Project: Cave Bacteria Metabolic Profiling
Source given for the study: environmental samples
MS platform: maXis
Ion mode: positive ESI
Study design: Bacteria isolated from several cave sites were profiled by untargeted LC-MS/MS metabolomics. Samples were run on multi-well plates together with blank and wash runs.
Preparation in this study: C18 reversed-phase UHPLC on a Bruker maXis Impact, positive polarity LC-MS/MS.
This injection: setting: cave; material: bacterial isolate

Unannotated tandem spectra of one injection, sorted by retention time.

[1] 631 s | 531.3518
50.916:9 68.074:9 141.009:9 163.117:10 173.204:11 186.220:27 200.240:37 206.071:9 228.268:12 256.301:33 257.300:15 264.075:10 270.316:67 271.321:36 298.348:61 367.787:8 420.328:9 472.437:8 486.342:8 507.879:9 529.392:8 531.351:100

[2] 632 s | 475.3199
64.939:1 74.052:1 90.975:1 102.130:1 116.140:2 130.162:3 130.949:2 144.177:2 199.984:1 200.239:100 201.241:17 202.246:2 242.286:14 243.285:2 251.051:3 268.311:1 270.321:4 271.326:3 307.112:1 333.192:1 429.268:1 473.308:12

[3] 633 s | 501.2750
113.028:4 130.065:4 130.162:4 133.082:4 144.847:4 149.137:4 161.885:4 183.038:3 186.024:4 186.219:7 190.999:4 200.240:23 201.246:7 203.825:4 216.983:4 228.268:7 242.290:7 270.318:100 271.322:6 298.346:4 367.810:4 399.066:4

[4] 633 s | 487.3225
130.167:9 145.182:8 200.239:66 201.245:16 213.106:9 214.257:7 216.004:6 224.857:8 228.267:8 242.282:6 256.309:19 270.316:10 271.319:8 303.131:9 314.169:7 324.015:7 325.079:8 368.134:6 374.200:10 381.312:8 484.268:9 487.326:100

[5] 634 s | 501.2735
85.099:5 116.150:4 130.160:5 141.023:4 143.066:4 151.163:4 186.222:10 190.993:4 200.240:27 201.239:10 209.058:3 228.267:14 249.765:5 252.133:3 270.317:100 271.328:5 272.324:4 279.270:4 314.973:4 325.179:4 327.078:4 480.255:4

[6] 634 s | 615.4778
113.077:2 130.161:2 133.082:2 164.814:2 177.021:2 186.222:2 187.230:2 188.958:2 192.823:2 200.238:11 205.093:2 221.137:2 228.261:2 244.148:2 251.839:3 270.316:100 271.320:25 272.324:4 444.235:3 533.202:2 570.446:2 613.336:3

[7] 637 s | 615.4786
89.060:3 104.923:2 130.161:6 135.844:2 171.095:3 177.124:2 184.056:2 186.222:4 200.240:12 201.249:5 243.885:2 270.187:2 270.317:100 271.321:19 272.326:7 311.880:2 312.087:2 415.271:2 438.148:2 443.235:3 449.273:2 613.351:3

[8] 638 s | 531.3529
70.923:10 116.146:9 130.155:8 132.988:8 150.083:11 163.120:10 186.221:15 187.225:8 200.238:33 228.275:20 238.176:11 244.233:9 248.213:8 256.302:32 270.319:100 271.317:16 297.359:9 298.295:8 298.347:52 302.229:8 511.309:8 531.348:78

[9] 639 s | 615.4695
53.023:3 89.061:3 102.133:2 148.969:2 158.196:3 162.082:2 200.237:13 201.241:2 205.099:3 229.274:4 243.236:2 270.101:2 270.264:2 270.317:100 271.319:25 272.321:10 273.090:2 273.299:2 293.160:2 310.193:2 375.203:2 613.332:4

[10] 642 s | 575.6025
114.128:4 116.139:5 128.157:3 130.159:5 154.987:3 159.798:2 194.937:3 200.241:11 201.244:4 228.272:7 229.275:3 231.241:4 231.889:3 238.878:3 252.979:3 269.850:6 270.317:100 271.319:30 272.338:3 298.343:3 299.348:3 572.445:2

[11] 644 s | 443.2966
73.910:6 128.147:6 130.158:10 151.082:8 162.974:7 183.056:6 184.230:6 200.237:73 201.238:15 209.106:6 215.040:6 231.014:7 235.171:6 237.996:7 241.064:8 256.115:7 283.041:7 291.243:7 299.004:6 371.167:7 399.222:6 443.297:100

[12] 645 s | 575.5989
53.066:3 124.941:4 130.157:8 131.167:3 162.897:3 186.228:3 200.239:9 201.239:2 228.266:13 229.274:3 233.130:3 262.867:2 269.942:3 270.257:3 270.315:100 271.319:23 279.278:3 298.343:5 305.174:3 513.978:3 538.315:3 573.454:3

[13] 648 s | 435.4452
116.147:1 130.157:1 172.206:1 186.223:2 199.866:1 200.239:100 201.242:19 202.246:2 270.318:20 271.319:4 272.323:1

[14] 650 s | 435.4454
116.141:2 187.230:1 200.240:100 201.243:13 202.245:1 242.288:1 270.317:26 271.321:7

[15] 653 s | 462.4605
74.923:3 116.150:5 130.162:3 144.176:4 183.980:2 186.225:2 200.203:2 200.239:100 201.244:17 202.254:2 228.270:12 229.266:5 236.060:4 253.074:2 270.315:12 271.323:6 272.324:3 298.349:4 299.188:2 389.248:3 425.231:3 460.297:3

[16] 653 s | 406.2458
71.901:7 114.100:7 130.161:100 131.161:18 133.089:8 144.171:12 145.180:8 158.194:11 172.208:27 177.093:9 185.020:7 185.125:8 186.225:8 200.238:43 201.243:7 214.269:8 242.288:31 244.291:7 261.044:7 270.118:9 270.318:11 401.206:8

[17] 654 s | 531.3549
73.994:5 85.032:6 109.101:7 148.974:9 149.142:6 172.972:5 184.215:7 186.222:8 188.974:5 200.239:7 218.977:7 221.066:5 225.125:5 228.271:6 251.085:5 256.300:15 257.308:6 259.085:5 270.316:100 271.318:27 298.346:21 531.350:29

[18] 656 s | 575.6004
86.030:3 98.106:3 130.160:9 138.902:4 156.175:3 186.223:6 200.240:10 201.241:4 207.955:4 208.110:4 228.269:13 229.279:7 247.745:4 264.996:4 270.267:4 270.316:100 271.318:23 272.315:4 274.150:3 298.334:8 299.349:9 314.299:3

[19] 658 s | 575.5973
64.955:3 128.138:3 130.159:18 136.086:4 144.168:3 186.219:4 191.144:3 200.236:21 201.242:3 228.268:10 229.272:5 231.827:3 243.294:4 270.218:3 270.257:3 270.315:100 271.318:22 273.114:3 274.229:3 298.347:8 374.656:5 573.461:3

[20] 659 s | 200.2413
114.128:2 115.130:1 116.144:24 117.147:2 200.239:100

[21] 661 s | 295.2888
46.934:3 79.027:4 91.046:3 102.099:3 102.126:3 110.081:3 116.100:3 127.048:4 128.144:3 130.092:4 130.161:54 131.165:6 159.135:3 171.834:4 184.205:9 184.239:3 186.223:100 200.239:14 201.245:5 212.236:4 214.254:7 281.689:3

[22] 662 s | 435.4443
116.144:3 200.238:100 201.242:13 270.316:15 271.320:2

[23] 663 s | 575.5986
102.129:3 130.158:3 161.928:2 186.220:3 187.232:3 199.024:3 200.102:3 200.158:2 200.241:16 203.082:3 228.268:10 229.268:3 230.275:3 248.221:3 258.031:2 260.983:2 270.316:100 271.319:22 272.321:3 298.335:6 299.354:2 300.343:3

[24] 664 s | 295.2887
76.096:3 102.130:7 105.845:3 114.130:3 120.930:3 124.094:2 127.021:3 128.148:5 130.160:49 131.128:3 131.164:3 135.154:3 175.085:2 184.211:7 186.051:2 186.171:3 186.223:100 187.223:3 200.237:19 201.233:4 212.247:3 214.252:8

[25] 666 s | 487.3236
65.936:5 144.178:10 145.177:5 187.987:4 188.210:4 200.239:100 201.244:15 205.116:4 211.982:4 228.258:4 229.284:4 240.112:5 256.302:17 259.105:4 264.117:4 270.314:22 271.314:5 279.073:5 291.071:4 350.069:4 440.275:4 487.325:63

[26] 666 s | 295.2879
74.098:3 99.057:3 102.130:7 106.876:3 114.132:3 116.141:4 117.982:4 128.140:7 130.160:36 131.161:5 161.966:3 163.869:3 184.208:9 186.223:100 187.224:4 197.205:3 200.238:13 201.243:10 212.228:4 214.259:12 226.110:4 268.308:4

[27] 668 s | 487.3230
102.133:6 116.141:5 139.122:5 144.176:13 145.175:4 146.120:4 200.237:100 201.239:7 219.037:4 228.105:3 228.234:4 229.271:4 242.300:5 253.139:3 256.301:6 270.315:25 316.911:4 337.165:4 421.212:3 467.342:4 485.796:4 487.325:63

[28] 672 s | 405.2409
87.087:8 103.055:12 116.149:8 128.139:7 130.160:89 131.164:18 132.061:8 158.193:8 171.854:8 172.203:31 186.230:12 195.114:9 200.197:7 200.238:100 201.239:14 213.103:9 242.285:17 243.290:9 270.315:7 271.304:10 340.256:9 360.239:7

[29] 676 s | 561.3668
130.120:11 130.167:30 144.172:37 200.239:34 214.251:14 215.257:11 228.272:14 242.288:9 256.298:34 270.316:100 271.322:33 272.758:9 272.854:8 284.340:9 298.349:20 299.361:9 315.112:12 326.385:12 458.842:12 515.381:8 559.420:9 561.359:47

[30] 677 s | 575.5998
67.979:4 74.930:4 116.145:4 130.156:4 144.183:5 186.225:4 192.873:4 200.242:12 201.240:7 228.268:35 229.275:7 230.170:3 236.929:4 242.293:7 267.206:4 270.229:4 270.318:100 271.322:27 284.339:4 298.351:13 299.356:7 300.347:4

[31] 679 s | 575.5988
118.910:3 159.200:3 177.161:3 186.219:10 198.937:4 200.238:17 228.269:27 229.276:9 230.219:5 230.800:3 242.284:5 243.294:3 256.311:4 270.173:4 270.315:100 271.320:23 272.330:4 298.349:8 299.354:7 314.299:3 403.235:3 547.358:3

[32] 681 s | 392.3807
69.082:4 104.902:4 116.144:6 122.958:3 134.097:4 144.173:3 145.019:4 158.191:3 159.170:3 161.981:3 172.209:3 177.088:4 182.202:4 191.117:3 199.024:4 200.239:100 201.242:25 228.265:12 229.049:4 270.311:5 373.265:3 389.184:3

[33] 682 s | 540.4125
55.932:9 110.101:9 111.974:9 116.145:10 124.890:12 130.156:9 132.965:11 149.102:9 200.237:100 201.248:20 210.067:9 219.853:10 228.266:15 270.317:63 302.276:10 325.135:10 371.236:9 382.103:9 399.780:9 477.799:9 483.220:10 491.835:10

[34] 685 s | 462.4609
116.144:7 130.158:2 131.174:2 159.082:2 162.011:2 168.987:3 186.223:4 189.234:2 200.178:2 200.238:100 201.241:26 202.243:6 228.268:14 229.272:3 241.092:2 256.291:2 270.315:16 271.317:4 298.343:5 344.228:2 359.201:2 460.309:2

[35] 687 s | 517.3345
116.148:11 130.156:10 172.206:26 177.092:9 185.014:11 186.227:17 186.860:9 189.034:10 190.996:10 200.237:68 201.241:48 228.266:15 242.286:44 256.301:23 258.251:9 270.313:37 270.869:9 271.322:14 284.337:23 340.179:9 441.799:10 517.334:100

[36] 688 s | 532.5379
62.892:3 97.071:4 121.070:3 159.197:3 179.052:4 186.229:9 191.010:3 200.238:31 201.242:6 218.984:3 231.059:3 233.082:4 242.285:4 245.012:4 256.302:13 257.305:7 263.752:3 270.315:100 271.318:25 297.145:4 298.344:28 299.353:6

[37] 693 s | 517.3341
133.867:11 172.205:10 173.212:9 174.150:8 186.220:12 200.200:7 200.237:55 201.239:15 222.997:8 228.267:9 242.284:22 243.077:8 243.284:7 244.306:7 256.302:30 262.835:9 270.317:14 271.320:19 273.193:8 301.105:7 442.776:10 517.328:100

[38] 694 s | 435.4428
71.038:1 97.927:2 102.131:1 111.949:1 114.127:1 116.147:3 130.158:1 136.028:1 173.976:1 178.821:1 186.224:2 193.966:1 195.217:2 198.880:1 200.175:1 200.239:100 201.242:29 202.246:3 203.241:1 270.317:19 271.316:3 273.331:1

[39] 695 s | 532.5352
102.133:7 109.107:7 144.178:5 149.809:6 166.018:6 184.212:5 189.152:6 198.222:6 200.237:38 228.280:5 241.101:6 256.299:17 257.303:9 270.316:100 271.318:43 272.319:7 298.347:8 299.314:6 299.343:10 302.351:5 318.804:7 337.801:6

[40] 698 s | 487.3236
94.994:8 103.132:4 130.165:4 131.876:3 144.174:17 145.182:5 172.115:4 172.211:4 200.238:100 201.243:19 211.787:4 218.243:7 228.277:4 229.009:4 242.278:3 256.304:4 270.319:29 361.281:5 471.377:6 479.878:4 482.826:3 487.322:46

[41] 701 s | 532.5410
108.089:4 144.959:3 184.212:4 186.217:4 197.096:3 200.237:21 201.084:4 201.242:7 202.239:4 227.130:3 228.268:4 244.222:3 256.299:19 270.316:100 271.319:34 289.776:3 298.349:17 299.032:3 299.345:4 336.804:3 386.964:3 528.825:4

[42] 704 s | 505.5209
186.222:3 200.238:11 201.239:1 216.169:1 242.283:2 270.315:100 271.319:24 272.323:2 503.318:3

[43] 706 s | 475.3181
62.071:2 71.985:1 95.116:1 116.141:2 117.152:1 126.879:1 130.159:3 144.173:1 151.160:1 153.934:1 158.036:1 186.226:2 200.238:100 201.241:11 202.239:3 226.256:1 242.285:11 243.288:2 270.316:2 427.308:1 473.303:9 475.311:2

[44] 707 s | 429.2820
128.138:7 130.158:8 142.991:8 144.182:8 175.145:6 198.225:9 200.237:21 201.242:6 211.076:6 212.763:8 217.114:6 221.030:6 242.285:6 247.029:7 259.075:8 265.251:9 270.319:6 282.146:6 383.270:8 389.184:7 427.276:6 429.281:100

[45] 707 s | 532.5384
58.007:3 144.178:3 186.225:6 186.851:3 187.230:3 200.238:23 201.242:6 220.809:3 228.271:3 240.259:3 242.287:4 250.849:3 256.306:14 257.305:4 270.130:3 270.316:100 271.321:27 272.319:3 298.345:14 299.351:4 368.212:3 452.055:3

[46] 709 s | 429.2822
90.987:11 130.162:8 144.170:7 158.982:10 181.077:7 182.973:7 185.008:11 186.078:11 195.078:7 200.233:23 201.250:9 222.101:8 236.989:11 317.148:9 365.160:7 379.198:9 386.455:9 426.265:7 426.298:10 427.287:9 427.337:7 429.284:100

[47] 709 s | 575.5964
95.047:3 128.990:3 130.154:3 153.050:4 186.221:4 200.085:3 200.236:19 201.229:3 202.233:3 225.148:3 228.270:21 229.272:8 242.270:2 243.292:3 257.303:3 270.315:100 271.263:3 271.318:26 298.352:6 463.375:3 507.331:3 525.047:4

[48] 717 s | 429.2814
118.973:6 150.062:11 167.965:7 169.211:9 193.034:11 200.238:20 201.245:17 207.926:8 214.981:7 224.102:8 226.029:6 228.267:8 244.163:8 256.267:8 270.316:6 273.903:6 341.291:6 345.095:6 355.167:7 385.850:9 422.097:7 429.280:100

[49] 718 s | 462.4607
96.875:2 102.896:2 116.146:2 135.072:2 165.054:2 165.851:2 170.987:2 198.998:2 199.149:3 199.891:2 200.118:2 200.158:2 200.238:100 201.240:21 228.266:3 229.269:3 256.305:2 270.174:2 270.316:21 272.320:2 413.310:2 460.296:2

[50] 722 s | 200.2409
114.127:3 116.144:25 117.147:1 200.238:100

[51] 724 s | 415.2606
97.871:7 116.143:8 128.136:8 130.156:9 144.180:9 158.992:7 199.947:9 200.197:8 200.237:100 201.244:18 219.001:8 245.117:7 301.995:8 345.239:9 350.321:8 359.077:8 369.216:9 374.144:10 382.211:7 400.245:7 413.237:7 415.262:47

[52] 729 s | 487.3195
81.958:4 108.129:4 116.145:4 144.106:4 144.177:13 172.206:3 182.180:3 200.238:100 201.242:14 202.937:4 228.270:12 256.296:10 270.273:5 270.312:24 271.320:10 273.318:4 313.178:3 329.168:3 369.334:3 431.220:4 445.360:3 487.320:58

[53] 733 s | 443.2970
87.043:7 98.049:7 130.162:7 155.016:9 158.193:7 184.976:6 199.161:6 200.238:73 201.243:15 202.238:7 262.098:6 270.309:6 355.050:6 369.101:6 373.226:6 378.393:7 382.682:5 391.115:5 395.123:6 397.287:7 441.335:7 443.297:100

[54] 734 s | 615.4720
58.053:1 101.141:1 138.181:1 153.195:1 158.200:1 186.221:2 195.222:1 200.237:11 201.238:2 237.990:1 240.111:1 269.930:1 270.192:1 270.315:100 271.058:1 271.319:15 272.324:2 299.369:1 410.135:1

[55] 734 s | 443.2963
100.116:13 105.075:9 123.925:9 130.160:17 142.016:11 162.981:11 184.206:10 200.234:77 201.241:28 202.238:8 214.964:8 225.124:8 255.177:7 270.314:17 323.963:8 345.198:8 355.118:7 361.779:9 371.779:9 441.213:8 441.321:7 443.295:100

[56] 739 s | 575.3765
47.949:4 102.137:3 116.139:4 158.190:3 184.076:3 186.224:6 193.006:4 200.240:17 201.244:5 215.862:4 228.269:30 229.274:5 242.285:5 250.251:3 270.316:100 271.320:31 272.317:5 274.290:3 298.352:12 342.000:4 449.678:3 575.373:22

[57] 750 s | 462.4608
115.133:1 116.145:4 173.136:1 178.196:1 186.223:1 188.070:1 200.198:1 200.238:100 201.241:15 202.240:2 228.273:7 229.275:1 233.042:1 245.030:1 256.301:1 270.314:14 271.318:2 298.345:2 299.355:2 339.299:2 459.285:1 460.295:1

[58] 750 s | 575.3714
117.958:7 130.162:7 158.190:5 161.884:6 162.996:5 186.218:5 200.237:28 226.016:5 228.212:7 228.272:33 229.275:5 242.282:11 257.305:7 268.228:5 269.277:6 269.920:6 270.315:100 271.320:24 298.341:10 360.196:6 565.122:8 575.374:39

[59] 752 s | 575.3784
88.900:5 111.042:5 115.974:4 116.143:4 134.922:5 155.150:5 161.104:4 162.122:4 200.155:5 200.236:20 228.267:25 229.269:8 242.283:6 270.315:100 271.318:15 272.329:4 298.342:7 300.356:4 328.249:5 568.762:4 573.403:6 575.373:40

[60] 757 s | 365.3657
103.130:4 105.032:4 110.093:4 114.946:4 116.144:12 117.146:4 130.155:4 130.996:4 139.998:4 144.175:5 153.003:4 154.154:6 190.235:5 200.056:5 200.237:100 201.238:23 202.241:7 203.254:4 208.875:4 256.305:3 271.218:4 295.163:4

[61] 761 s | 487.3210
90.052:4 130.160:3 144.174:9 172.213:4 200.239:100 201.240:10 201.891:3 202.832:3 208.031:3 214.259:3 228.265:11 239.273:3 242.283:3 256.302:3 270.315:19 315.197:4 382.265:3 405.171:4 441.358:3 484.478:3 485.318:3 487.321:61

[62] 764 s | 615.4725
52.957:1 151.177:1 186.223:2 186.797:1 196.242:1 200.238:14 201.185:1 201.241:2 216.180:1 235.854:1 269.319:2 269.914:2 270.096:1 270.256:1 270.270:2 270.315:100 271.255:1 271.319:24 272.329:3 273.288:1 273.317:1 416.256:1

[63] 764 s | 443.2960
130.160:10 159.953:8 160.960:7 163.977:8 169.048:6 172.208:7 184.208:7 200.240:100 201.240:6 227.162:8 227.822:9 270.311:7 287.189:7 330.966:8 352.679:7 361.945:7 375.125:7 397.156:7 397.296:11 415.182:7 441.408:8 443.298:84
